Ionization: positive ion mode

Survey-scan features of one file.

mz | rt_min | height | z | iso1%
131.974 | 17.97 | 4.7e1 | - | -
597.627 | 17.97 | 3.4e1 | - | -
407.763 | 17.97 | 3.3e1 | - | -
217.859 | 17.97 | 2.9e1 | - | -
250.862 | 17.97 | 2.9e1 | - | -
127.456 | 17.97 | 2.7e1 | - | -
159.966 | 17.99 | 1.2e2 | - | -
155.003 | 17.99 | 9.0e1 | - | -
638.595 | 17.99 | 3.8e1 | - | -
187.962 | 17.99 | 3.8e1 | - | -
411.770 | 17.99 | 3.1e1 | - | -
176.976 | 17.99 | 3.0e1 | - | -
554.681 | 17.99 | 2.9e1 | - | -
130.967 | 18.01 | 1.8e2 | - | -
128.951 | 18.01 | 1.7e2 | - | -
201.004 | 18.01 | 4.0e1 | - | -
185.918 | 18.01 | 3.8e1 | - | -
636.603 | 18.01 | 3.1e1 | - | -
517.673 | 18.01 | 2.7e1 | - | -
639.594 | 18.01 | 2.6e1 | - | -
287.886 | 18.02 | 1.3e2 | - | -
302.853 | 18.02 | 1.1e2 | - | -
298.853 | 18.02 | 9.0e1 | - | -
445.760 | 18.02 | 4.5e1 | - | -
439.759 | 18.02 | 4.3e1 | - | -
478.681 | 18.02 | 4.1e1 | - | -
474.686 | 18.02 | 3.9e1 | - | -
447.764 | 18.02 | 3.7e1 | - | -
476.687 | 18.02 | 3.5e1 | - | -
257.850 | 18.04 | 8.9e1 | - | -
256.852 | 18.04 | 6.6e1 | - | -
477.685 | 18.04 | 5.3e1 | - | -
416.791 | 18.04 | 4.9e1 | - | -
255.854 | 18.04 | 3.3e1 | - | -
667.560 | 18.04 | 2.8e1 | - | -
304.860 | 18.06 | 1.6e2 | - | -
443.758 | 18.06 | 4.1e1 | - | -
285.837 | 18.06 | 4.1e1 | - | -
446.763 | 18.06 | 3.9e1 | - | -
440.762 | 18.06 | 3.3e1 | - | -
521.661 | 18.06 | 2.9e1 | - | -
329.838 | 18.06 | 2.7e1 | - | -
380.835 | 18.06 | 2.6e1 | - | -
546.647 | 18.08 | 3.0e1 | - | -
708.548 | 18.08 | 2.9e1 | - | -
142.991 | 18.09 | 2.6e1 | - | -
442.753 | 18.11 | 4.7e1 | - | -
276.858 | 18.11 | 4.2e1 | - | -
418.786 | 18.11 | 3.0e1 | - | -
407.747 | 18.11 | 2.9e1 | - | -
331.839 | 18.11 | 2.8e1 | - | -
545.642 | 18.11 | 2.6e1 | - | -
270.861 | 18.13 | 3.2e1 | - | -
438.757 | 18.13 | 2.8e1 | - | -
520.677 | 18.13 | 2.7e1 | - | -
441.759 | 18.14 | 4.7e1 | - | -
384.840 | 18.14 | 2.5e1 | - | -
447.756 | 18.19 | 3.0e1 | - | -
382.836 | 18.25 | 4.0e1 | - | -
380.837 | 18.25 | 3.0e1 | - | -
332.835 | 18.25 | 2.8e1 | - | -
384.839 | 18.26 | 3.7e1 | - | -
385.835 | 18.31 | 2.8e1 | - | -
383.842 | 18.43 | 3.0e1 | - | -
386.839 | 18.47 | 3.3e1 | - | -
298.852 | 18.55 | 2.9e1 | - | -
142.959 | 18.55 | 2.7e1 | - | -
182.961 | 18.65 | 4.1e1 | - | -
114.962 | 18.67 | 4.2e1 | - | -
297.079 | 18.69 | 3.1e1 | - | -
186.957 | 18.74 | 9.2e1 | - | -
139.987 | 18.77 | 5.6e1 | - | -
186.982 | 18.84 | 5.9e1 | - | -
182.966 | 18.86 | 4.4e1 | - | -
145.927 | 18.93 | 6.8e1 | - | -
137.963 | 18.99 | 2.9e1 | - | -
182.962 | 19.01 | 4.3e1 | - | -
114.959 | 19.06 | 5.0e1 | - | -
115.967 | 19.20 | 2.6e1 | - | -
145.927 | 19.23 | 4.8e1 | - | -
